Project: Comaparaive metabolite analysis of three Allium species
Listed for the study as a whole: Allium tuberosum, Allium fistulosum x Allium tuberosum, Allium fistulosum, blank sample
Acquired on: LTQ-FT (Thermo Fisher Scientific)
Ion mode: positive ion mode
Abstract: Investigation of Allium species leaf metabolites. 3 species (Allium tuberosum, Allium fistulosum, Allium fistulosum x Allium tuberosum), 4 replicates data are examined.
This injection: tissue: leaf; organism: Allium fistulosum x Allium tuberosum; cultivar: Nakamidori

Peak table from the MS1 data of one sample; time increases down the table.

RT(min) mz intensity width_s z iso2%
43.82 309.998 3.4e4 37 - -
43.82 609.240 2.0e4 63 - -
43.82 740.508 1.6e4 129 - -
43.88 758.555 1.6e4 68 - -
43.88 716.231 1.6e4 27 - -
43.91 391.109 7.9e4 33 - -
43.91 236.186 1.7e4 15 - -
43.94 463.125 4.5e4 35 - -
43.96 782.541 8.6e4 35 - -
43.96 236.184 8.1e4 11 - -
43.96 541.283 4.3e4 38 - -
43.96 654.436 3.9e4 11 - -
43.96 609.312 2.1e4 74 - -
43.99 811.405 4.1e4 16 - -
44.02 236.184 1.0e5 19 - -
44.02 483.050 1.9e4 15 - -
44.04 465.128 7.6e4 24 - -
44.04 784.595 2.7e4 72 - -
44.04 470.358 2.1e4 72 - -
44.04 142.097 1.4e4 8 - -
44.07 784.562 2.9e4 43 - -
44.07 391.264 2.7e4 6 - -
44.07 540.940 2.6e4 69 - -
44.07 959.654 1.8e4 16 - -
44.07 625.277 1.5e4 34 - -
44.09 315.093 4.1e4 16 - -
44.09 463.137 3.8e4 72 - -
44.09 1408.126 1.5e4 17 - -
44.12 480.150 2.1e4 16 - -
44.15 810.875 2.3e4 21 - -
44.17 715.512 1.5e4 61 - -
44.20 628.184 1.4e4 18 - -
44.23 463.125 5.1e4 17 1 -
44.23 378.029 3.9e4 32 - -
44.23 249.206 3.2e4 18 - -
44.23 485.768 1.7e4 18 - -
44.25 465.128 7.9e4 16 - -
44.25 389.118 4.4e4 10 - -
44.25 554.168 1.9e4 24 - -
44.28 142.098 1.7e4 30 - -
